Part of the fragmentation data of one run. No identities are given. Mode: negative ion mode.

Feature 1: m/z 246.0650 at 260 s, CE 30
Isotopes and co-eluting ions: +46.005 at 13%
DOMINANT, > 25 %: 98.9738; 130.0875; 142.9701 | INTERMEDIATE, 5–25 %: 59.0099

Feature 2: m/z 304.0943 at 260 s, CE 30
DOMINANT, > 25 %: 141.0770; 164.0765; 200.9534 | INTERMEDIATE, 5–25 %: 61.9862

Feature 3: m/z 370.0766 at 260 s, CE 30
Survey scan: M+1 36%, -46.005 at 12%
DOMINANT, > 25 %: 130.0892; 288.0707

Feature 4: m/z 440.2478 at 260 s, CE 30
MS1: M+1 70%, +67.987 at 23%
DOMINANT, > 25 %: 213.1282; 227.1446

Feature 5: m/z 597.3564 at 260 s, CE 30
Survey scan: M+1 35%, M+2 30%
DOMINANT, > 25 %: 273.1547; 482.3111; 597.3545 | INTERMEDIATE, 5–25 %: 243.1471

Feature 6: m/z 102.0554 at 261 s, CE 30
DOMINANT, > 25 %: 42.0014

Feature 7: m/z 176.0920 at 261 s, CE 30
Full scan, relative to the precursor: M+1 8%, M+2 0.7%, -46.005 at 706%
DOMINANT, > 25 %: 59.0142

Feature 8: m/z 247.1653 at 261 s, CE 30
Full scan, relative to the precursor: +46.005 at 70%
DOMINANT, > 25 %: 130.0873

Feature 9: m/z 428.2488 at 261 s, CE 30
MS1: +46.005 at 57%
DOMINANT, > 25 %: 428.2441 | INTERMEDIATE, 5–25 %: 88.0431; 145.0583; 186.1363; 214.1472 | MINOR, ≤ 5 %: 130.0861

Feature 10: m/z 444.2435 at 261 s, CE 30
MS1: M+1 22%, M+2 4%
DOMINANT, > 25 %: 400.2145; 414.2325; 444.2390 | INTERMEDIATE, 5–25 %: 130.0919; 186.1186; 228.1789; 281.1925; 370.2501; 397.2018; 414.2832 | MINOR, ≤ 5 %: 129.1017

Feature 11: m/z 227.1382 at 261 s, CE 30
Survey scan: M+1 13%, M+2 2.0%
DOMINANT, > 25 %: 130.0850; 131.0872 | INTERMEDIATE, 5–25 %: 114.0506

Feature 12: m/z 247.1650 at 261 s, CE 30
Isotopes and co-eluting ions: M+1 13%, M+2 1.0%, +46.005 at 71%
DOMINANT, > 25 %: 130.0877

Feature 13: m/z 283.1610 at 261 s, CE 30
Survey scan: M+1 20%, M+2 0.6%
DOMINANT, > 25 %: 130.0866 | INTERMEDIATE, 5–25 %: 59.0142; 157.0320 | MINOR, ≤ 5 %: 78.9709

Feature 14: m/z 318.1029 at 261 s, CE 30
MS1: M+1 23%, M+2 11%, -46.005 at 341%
DOMINANT, > 25 %: 59.0142; 157.0345; 201.0224 | MINOR, ≤ 5 %: 113.0435

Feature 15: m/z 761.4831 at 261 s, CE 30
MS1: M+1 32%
DOMINANT, > 25 %: 176.0920 | INTERMEDIATE, 5–25 %: 293.1689 | MINOR, ≤ 5 %: 59.0155

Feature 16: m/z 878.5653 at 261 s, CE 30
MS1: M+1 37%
DOMINANT, > 25 %: 176.0933; 293.1710 | INTERMEDIATE, 5–25 %: 410.2514; 527.3342 | MINOR, ≤ 5 %: 59.0133

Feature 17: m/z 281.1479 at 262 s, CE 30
DOMINANT, > 25 %: 147.0449; 164.0721 | INTERMEDIATE, 5–25 %: 72.0093; 103.0566

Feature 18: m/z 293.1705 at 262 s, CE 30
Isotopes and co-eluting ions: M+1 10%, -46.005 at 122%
DOMINANT, > 25 %: 59.0142

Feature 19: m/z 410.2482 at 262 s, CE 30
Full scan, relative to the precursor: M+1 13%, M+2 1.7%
DOMINANT, > 25 %: 59.0155 | INTERMEDIATE, 5–25 %: 130.0914; 176.0889 | MINOR, ≤ 5 %: 102.0538

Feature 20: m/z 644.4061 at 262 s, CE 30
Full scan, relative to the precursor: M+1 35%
DOMINANT, > 25 %: 176.0919 | INTERMEDIATE, 5–25 %: 59.0140

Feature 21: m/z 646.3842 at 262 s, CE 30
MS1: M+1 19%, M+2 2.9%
DOMINANT, > 25 %: 178.0730 | INTERMEDIATE, 5–25 %: 60.9925; 134.0837; 176.0934; 177.0973 | MINOR, ≤ 5 %: 59.0160; 178.0982

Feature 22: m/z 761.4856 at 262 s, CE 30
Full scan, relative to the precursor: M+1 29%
DOMINANT, > 25 %: 176.0925 | INTERMEDIATE, 5–25 %: 59.0138; 293.1685

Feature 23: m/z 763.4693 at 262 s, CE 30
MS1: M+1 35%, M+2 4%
DOMINANT, > 25 %: 178.0718 | INTERMEDIATE, 5–25 %: 60.9947; 176.0935; 295.1491 | MINOR, ≤ 5 %: 59.0145; 116.0729; 134.0837; 295.1361; 295.1650

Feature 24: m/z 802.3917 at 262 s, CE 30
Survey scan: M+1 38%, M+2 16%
DOMINANT, > 25 %: 216.9995 | INTERMEDIATE, 5–25 %: 334.0966 | MINOR, ≤ 5 %: 334.0740

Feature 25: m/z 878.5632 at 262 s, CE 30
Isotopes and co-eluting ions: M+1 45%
DOMINANT, > 25 %: 176.0921; 293.1693 | INTERMEDIATE, 5–25 %: 410.2533; 527.3290

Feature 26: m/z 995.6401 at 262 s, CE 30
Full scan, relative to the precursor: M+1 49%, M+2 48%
DOMINANT, > 25 %: 176.0912; 293.1700; 527.3276 | INTERMEDIATE, 5–25 %: 410.2543; 644.3925; 644.4103 | MINOR, ≤ 5 %: 59.0132; 761.4901

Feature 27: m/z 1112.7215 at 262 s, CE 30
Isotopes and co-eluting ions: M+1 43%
DOMINANT, > 25 %: 176.0908; 293.1712; 527.3268; 644.4045; 761.4855 | INTERMEDIATE, 5–25 %: 410.2430; 878.5667 | MINOR, ≤ 5 %: 59.0140

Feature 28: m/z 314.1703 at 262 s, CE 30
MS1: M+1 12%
DOMINANT, > 25 %: 183.1483

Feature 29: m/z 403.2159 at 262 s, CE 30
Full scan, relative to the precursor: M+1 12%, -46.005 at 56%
DOMINANT, > 25 %: 194.1264; 311.2099; 343.2032

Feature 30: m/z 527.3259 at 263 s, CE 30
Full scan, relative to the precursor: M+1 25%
DOMINANT, > 25 %: 59.0140; 176.0925

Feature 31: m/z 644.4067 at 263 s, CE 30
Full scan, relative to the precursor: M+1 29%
DOMINANT, > 25 %: 176.0915 | INTERMEDIATE, 5–25 %: 59.0145 | MINOR, ≤ 5 %: 293.1743

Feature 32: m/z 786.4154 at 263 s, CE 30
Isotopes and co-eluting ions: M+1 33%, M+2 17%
DOMINANT, > 25 %: 201.0248; 318.1052 | INTERMEDIATE, 5–25 %: 176.0918

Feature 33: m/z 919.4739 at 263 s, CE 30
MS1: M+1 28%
DOMINANT, > 25 %: 217.0011; 568.2336 | INTERMEDIATE, 5–25 %: 334.0702; 334.0873; 334.1004; 451.1378; 451.1566

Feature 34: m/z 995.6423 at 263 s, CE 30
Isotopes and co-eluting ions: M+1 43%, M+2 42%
DOMINANT, > 25 %: 176.0923; 293.1712; 527.3273 | INTERMEDIATE, 5–25 %: 410.2492; 644.4025; 761.4880 | MINOR, ≤ 5 %: 644.4319

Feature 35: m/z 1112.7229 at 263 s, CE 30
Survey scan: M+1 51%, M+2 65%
DOMINANT, > 25 %: 293.1688; 527.3261; 644.4097 | INTERMEDIATE, 5–25 %: 176.0908; 410.2431; 527.3583; 761.4691; 761.4945; 878.5613 | MINOR, ≤ 5 %: 761.5318

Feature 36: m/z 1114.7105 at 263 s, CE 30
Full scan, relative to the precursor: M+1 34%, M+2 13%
DOMINANT, > 25 %: 178.0720; 529.3068; 646.3806; 763.4631 | INTERMEDIATE, 5–25 %: 294.1738; 295.1494; 529.2867; 529.3340; 646.4066; 761.4966; 763.4340 | MINOR, ≤ 5 %: 644.3928; 645.4048

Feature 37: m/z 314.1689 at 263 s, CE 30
DOMINANT, > 25 %: 240.1671

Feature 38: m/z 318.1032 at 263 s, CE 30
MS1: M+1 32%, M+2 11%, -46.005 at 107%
DOMINANT, > 25 %: 59.0143; 157.0334; 201.0257 | MINOR, ≤ 5 %: 143.1170

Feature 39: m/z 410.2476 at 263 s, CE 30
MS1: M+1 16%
DOMINANT, > 25 %: 59.0138 | INTERMEDIATE, 5–25 %: 176.0920

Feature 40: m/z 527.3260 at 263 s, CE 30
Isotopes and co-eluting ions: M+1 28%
DOMINANT, > 25 %: 59.0140; 176.0914

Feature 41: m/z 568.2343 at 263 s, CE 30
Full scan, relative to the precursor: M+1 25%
DOMINANT, > 25 %: 217.0009

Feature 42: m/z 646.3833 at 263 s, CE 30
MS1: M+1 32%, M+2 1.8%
DOMINANT, > 25 %: 60.9933; 178.0734 | INTERMEDIATE, 5–25 %: 59.0213; 134.0813; 176.0869; 177.0911; 178.0962 | MINOR, ≤ 5 %: 176.0959

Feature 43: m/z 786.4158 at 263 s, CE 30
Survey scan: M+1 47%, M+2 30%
DOMINANT, > 25 %: 201.0241 | INTERMEDIATE, 5–25 %: 318.0926 | MINOR, ≤ 5 %: 318.1176

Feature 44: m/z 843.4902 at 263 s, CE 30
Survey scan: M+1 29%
DOMINANT, > 25 %: 141.0172; 258.0933 | INTERMEDIATE, 5–25 %: 375.0056

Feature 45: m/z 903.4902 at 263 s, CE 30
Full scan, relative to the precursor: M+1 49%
DOMINANT, > 25 %: 201.0223; 318.0997; 552.2642

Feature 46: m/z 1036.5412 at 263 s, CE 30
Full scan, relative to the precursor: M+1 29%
DOMINANT, > 25 %: 216.9967; 334.0821; 568.2480 | INTERMEDIATE, 5–25 %: 334.0646; 568.2264; 685.3339

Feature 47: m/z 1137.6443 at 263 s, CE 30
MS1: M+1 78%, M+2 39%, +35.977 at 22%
DOMINANT, > 25 %: 318.0909; 435.1848; 552.2404; 552.2748; 669.3249; 669.3593 | INTERMEDIATE, 5–25 %: 201.0239; 318.1100; 786.4033; 786.4446

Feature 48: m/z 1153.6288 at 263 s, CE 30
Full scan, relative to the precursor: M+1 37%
DOMINANT, > 25 %: 568.2170; 685.3085; 802.4033 | INTERMEDIATE, 5–25 %: 217.0039; 334.0826; 451.1543; 802.3726 | MINOR, ≤ 5 %: 568.2521

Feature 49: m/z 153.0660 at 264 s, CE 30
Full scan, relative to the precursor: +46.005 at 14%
DOMINANT, > 25 %: 78.9585

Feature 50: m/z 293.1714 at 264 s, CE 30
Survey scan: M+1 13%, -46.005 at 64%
DOMINANT, > 25 %: 59.0140 | MINOR, ≤ 5 %: 102.0547

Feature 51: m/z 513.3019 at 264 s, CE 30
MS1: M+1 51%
DOMINANT, > 25 %: 513.3017 | INTERMEDIATE, 5–25 %: 257.1628

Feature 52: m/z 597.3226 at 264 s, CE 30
DOMINANT, > 25 %: 597.3200 | INTERMEDIATE, 5–25 %: 482.2595; 482.2850 | MINOR, ≤ 5 %: 240.1301; 258.1426

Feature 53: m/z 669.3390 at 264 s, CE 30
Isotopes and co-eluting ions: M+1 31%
DOMINANT, > 25 %: 201.0250

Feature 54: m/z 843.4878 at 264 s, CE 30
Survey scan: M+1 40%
DOMINANT, > 25 %: 141.0186; 258.0908

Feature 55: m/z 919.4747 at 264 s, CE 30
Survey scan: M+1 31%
DOMINANT, > 25 %: 217.0048; 334.0855

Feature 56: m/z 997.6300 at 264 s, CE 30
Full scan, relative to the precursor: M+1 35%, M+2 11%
DOMINANT, > 25 %: 176.0916; 178.0710; 295.1463; 295.1711; 527.3237; 529.3137 | INTERMEDIATE, 5–25 %: 528.3277; 529.2838; 646.3751; 646.3901 | MINOR, ≤ 5 %: 177.0945; 293.1747

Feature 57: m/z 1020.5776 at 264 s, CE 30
DOMINANT, > 25 %: 318.1038; 552.2646 | INTERMEDIATE, 5–25 %: 201.0185; 201.0324; 435.1774; 552.0927

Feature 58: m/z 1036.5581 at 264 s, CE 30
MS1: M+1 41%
DOMINANT, > 25 %: 217.0003; 334.0774; 568.2391 | INTERMEDIATE, 5–25 %: 217.0121

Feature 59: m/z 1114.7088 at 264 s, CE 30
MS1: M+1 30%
DOMINANT, > 25 %: 178.0723; 529.2977; 529.3243; 646.3821; 763.4561 | INTERMEDIATE, 5–25 %: 295.1458

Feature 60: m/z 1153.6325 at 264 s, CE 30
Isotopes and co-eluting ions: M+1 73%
DOMINANT, > 25 %: 568.2455; 685.3232; 802.4095 | INTERMEDIATE, 5–25 %: 216.9990; 334.0780

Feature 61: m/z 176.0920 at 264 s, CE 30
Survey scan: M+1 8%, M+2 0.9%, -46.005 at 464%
DOMINANT, > 25 %: 59.0151

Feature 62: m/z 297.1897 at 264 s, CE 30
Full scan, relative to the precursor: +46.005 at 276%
DOMINANT, > 25 %: 59.0144; 145.0988

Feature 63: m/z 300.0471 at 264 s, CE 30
DOMINANT, > 25 %: 78.9591; 171.0078 | INTERMEDIATE, 5–25 %: 130.0825; 218.0044

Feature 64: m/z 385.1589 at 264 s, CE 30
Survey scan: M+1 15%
DOMINANT, > 25 %: 164.0751; 311.2097 | INTERMEDIATE, 5–25 %: 59.0135; 130.0905

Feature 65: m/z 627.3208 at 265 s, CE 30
DOMINANT, > 25 %: 159.0145 | INTERMEDIATE, 5–25 %: 276.0407; 627.3174

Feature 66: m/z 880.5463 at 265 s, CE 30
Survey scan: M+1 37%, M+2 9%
DOMINANT, > 25 %: 178.0703; 295.1469 | INTERMEDIATE, 5–25 %: 176.0924; 529.3122 | MINOR, ≤ 5 %: 60.9945; 293.1696; 295.1803

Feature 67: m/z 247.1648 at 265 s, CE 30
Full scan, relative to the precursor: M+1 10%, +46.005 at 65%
DOMINANT, > 25 %: 130.0872

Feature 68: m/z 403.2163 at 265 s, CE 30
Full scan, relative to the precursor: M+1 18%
DOMINANT, > 25 %: 103.0507; 343.1949 | INTERMEDIATE, 5–25 %: 59.0164; 153.1002

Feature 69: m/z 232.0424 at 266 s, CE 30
DOMINANT, > 25 %: 41.9996; 71.0483

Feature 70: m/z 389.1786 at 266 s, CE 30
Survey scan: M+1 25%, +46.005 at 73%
DOMINANT, > 25 %: 272.1006 | INTERMEDIATE, 5–25 %: 59.0147; 74.0254; 130.0874

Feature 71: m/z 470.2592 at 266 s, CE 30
DOMINANT, > 25 %: 440.2530; 470.2644

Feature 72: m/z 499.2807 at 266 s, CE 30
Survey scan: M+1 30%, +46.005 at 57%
DOMINANT, > 25 %: 499.2775; 499.3014

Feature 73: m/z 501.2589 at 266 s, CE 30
DOMINANT, > 25 %: 217.0029; 359.0228; 471.2520; 471.2684 | INTERMEDIATE, 5–25 %: 201.0301

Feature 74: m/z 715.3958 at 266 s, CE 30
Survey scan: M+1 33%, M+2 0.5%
DOMINANT, > 25 %: 715.3976

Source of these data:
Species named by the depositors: Galaxea fascicularis, Clavularia inflata
Acquired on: ABI Sciex 6600 TripleTOF
Sample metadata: material: whole coral holobiont; treatment: control (27 °C); time: 72 h; method: HILIC, negative mode; chromatography: HILIC; ACQUITY UPLC BEH Amide (100 x 2.1mm,1.7um)
Title: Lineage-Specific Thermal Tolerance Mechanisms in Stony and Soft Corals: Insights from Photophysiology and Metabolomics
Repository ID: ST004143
